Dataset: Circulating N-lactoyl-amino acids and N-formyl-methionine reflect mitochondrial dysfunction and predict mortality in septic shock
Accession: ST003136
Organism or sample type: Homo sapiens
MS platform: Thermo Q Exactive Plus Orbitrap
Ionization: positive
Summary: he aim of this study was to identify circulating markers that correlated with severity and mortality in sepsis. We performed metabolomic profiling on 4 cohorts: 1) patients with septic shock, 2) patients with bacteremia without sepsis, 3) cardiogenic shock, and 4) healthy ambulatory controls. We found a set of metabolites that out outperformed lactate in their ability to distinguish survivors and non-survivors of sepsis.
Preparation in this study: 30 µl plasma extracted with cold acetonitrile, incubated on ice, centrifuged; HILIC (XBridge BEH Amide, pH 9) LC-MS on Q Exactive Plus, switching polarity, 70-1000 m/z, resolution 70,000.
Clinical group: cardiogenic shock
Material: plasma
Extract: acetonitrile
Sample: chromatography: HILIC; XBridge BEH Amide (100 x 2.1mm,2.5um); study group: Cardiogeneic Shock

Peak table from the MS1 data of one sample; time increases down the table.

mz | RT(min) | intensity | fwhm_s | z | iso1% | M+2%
204.063 | 4.77 | 9.8e5 | 6 | - | - | -
95.049 | 4.77 | 9.5e5 | 4 | - | - | -
175.108 | 4.77 | 9.2e5 | 9 | - | - | -
375.139 | 4.77 | 6.5e5 | 8 | - | - | -
396.069 | 4.77 | 5.4e5 | 6 | 1 | 19 | -
417.161 | 4.77 | 5.2e5 | 5 | - | - | -
402.077 | 4.77 | 3.8e5 | 6 | - | - | -
226.045 | 4.77 | 3.4e5 | 8 | - | - | -
138.055 | 4.77 | 3.0e5 | 4 | - | - | -
799.110 | 4.77 | 2.9e5 | 5 | - | - | -
307.026 | 4.77 | 2.1e5 | 7 | - | - | -
206.028 | 4.77 | 1.9e5 | 5 | - | - | -
116.107 | 4.77 | 1.2e5 | 36 | - | - | -
156.100 | 4.77 | 1.1e5 | 5 | - | - | -
344.158 | 4.77 | 1.1e5 | 6 | - | - | -
118.065 | 4.79 | 5.4e5 | 7 | - | - | -
391.101 | 4.79 | 4.7e5 | 5 | - | - | -
121.065 | 4.79 | 4.4e5 | 6 | - | - | -
196.023 | 4.79 | 3.5e5 | 5 | - | - | -
507.161 | 4.79 | 3.3e5 | 5 | 1 | 30 | -
201.160 | 4.79 | 2.9e5 | 7 | - | - | -
107.049 | 4.79 | 2.3e5 | 7 | - | - | -
137.060 | 4.79 | 2.1e5 | 6 | - | - | -
190.026 | 4.79 | 2.1e5 | 5 | - | - | -
363.155 | 4.79 | 1.8e5 | 5 | - | - | -
438.235 | 4.79 | 1.5e5 | 5 | - | - | -
370.050 | 4.79 | 1.5e5 | 9 | - | - | -
172.083 | 4.79 | 1.4e5 | 5 | - | - | -
205.097 | 4.79 | 8.7e4 | 12 | - | - | -
372.066 | 4.81 | 1.8e6 | 5 | - | - | -
348.069 | 4.81 | 1.6e6 | 8 | 1 | 20 | 17
286.128 | 4.81 | 8.3e5 | 5 | - | - | -
183.079 | 4.81 | 4.6e5 | 6 | - | - | -
241.079 | 4.81 | 4.3e5 | 5 | - | - | -
224.113 | 4.81 | 4.3e5 | 6 | - | - | -
273.144 | 4.81 | 4.2e5 | 6 | - | - | -
104.071 | 4.81 | 4.1e5 | 8 | - | - | -
320.197 | 4.81 | 3.3e5 | 8 | - | - | -
168.044 | 4.81 | 3.3e5 | 6 | - | - | -
103.054 | 4.81 | 2.1e5 | 6 | - | - | -
326.087 | 4.81 | 1.8e5 | 9 | - | - | -
150.055 | 4.81 | 1.5e5 | 11 | - | - | -
455.179 | 4.81 | 1.4e5 | 7 | - | - | -
364.043 | 4.81 | 1.3e5 | 6 | - | - | -
175.119 | 4.81 | 1.2e5 | 13 | - | - | -
223.108 | 4.81 | 1.2e5 | 6 | - | - | -
433.197 | 4.81 | 1.1e5 | 9 | - | - | -
109.065 | 4.81 | 1.1e5 | 9 | - | - | -
194.102 | 4.81 | 1.1e5 | 14 | - | - | -
343.113 | 4.81 | 1.0e5 | 8 | - | - | -
98.071 | 4.81 | 9.2e4 | 12 | - | - | -
157.061 | 4.81 | 7.8e4 | 11 | - | - | -
298.155 | 4.81 | 7.8e4 | 9 | - | - | -
403.171 | 4.81 | 7.8e4 | 5 | - | - | -
188.070 | 4.81 | 7.5e4 | 7 | - | - | -
122.081 | 4.82 | 1.5e6 | 9 | 1 | 5 | -
213.085 | 4.82 | 3.9e5 | 5 | - | - | -
337.175 | 4.82 | 3.4e5 | 7 | - | - | -
90.091 | 4.82 | 2.7e5 | 9 | - | - | -
169.058 | 4.82 | 2.4e5 | 6 | - | - | -
242.113 | 4.82 | 2.2e5 | 4 | - | - | -
134.060 | 4.82 | 1.9e5 | 8 | - | - | -
643.333 | 4.82 | 1.8e5 | 15 | - | - | -
219.097 | 4.82 | 1.7e5 | 7 | - | - | -
245.149 | 4.82 | 1.6e5 | 14 | - | - | -
443.145 | 4.82 | 1.6e5 | 7 | - | - | -
444.152 | 4.82 | 9.4e4 | 8 | - | - | -
101.071 | 4.82 | 8.2e4 | 14 | - | - | -
677.180 | 4.84 | 1.4e6 | 5 | 1 | 33 | -
175.071 | 4.84 | 1.2e6 | 6 | - | - | -
110.060 | 4.84 | 9.8e5 | 6 | - | - | -
483.172 | 4.84 | 6.5e5 | 5 | - | - | -
497.081 | 4.84 | 5.0e5 | 4 | - | - | -
463.138 | 4.84 | 4.9e5 | 4 | - | - | -
191.103 | 4.84 | 4.8e5 | 6 | - | - | -
136.043 | 4.84 | 4.6e5 | 7 | - | - | -
201.984 | 4.84 | 4.5e5 | 7 | - | - | -
180.088 | 4.84 | 2.8e5 | 6 | - | - | -
187.108 | 4.84 | 2.7e5 | 7 | - | - | -
212.114 | 4.84 | 1.2e5 | 5 | - | - | -
330.118 | 4.84 | 1.2e5 | 7 | - | - | -
388.135 | 4.84 | 8.1e4 | 6 | - | - | -
646.352 | 4.84 | 7.9e4 | 17 | - | - | -
171.076 | 4.86 | 1.5e6 | 7 | - | - | -
118.082 | 4.86 | 1.3e6 | 9 | - | - | -
188.103 | 4.86 | 1.2e6 | 7 | 1 | 7 | -
129.066 | 4.86 | 5.7e5 | 7 | - | - | -
147.076 | 4.86 | 5.3e5 | 7 | - | - | -
159.113 | 4.86 | 3.5e5 | 8 | - | - | -
372.140 | 4.86 | 3.5e5 | 5 | - | - | -
118.072 | 4.86 | 2.8e5 | 6 | - | - | -
134.081 | 4.86 | 2.1e5 | 5 | - | - | -
622.095 | 4.86 | 1.9e5 | 4 | - | - | -
515.198 | 4.86 | 1.8e5 | 5 | - | - | -
548.291 | 4.86 | 1.1e5 | 6 | - | - | -
96.081 | 4.86 | 8.8e4 | 6 | - | - | -
163.060 | 4.86 | 8.2e4 | 8 | - | - | -
130.159 | 4.86 | 8.0e4 | 7 | - | - | -
154.086 | 4.86 | 7.9e4 | 8 | - | - | -
199.108 | 4.86 | 7.4e4 | 7 | - | - | -
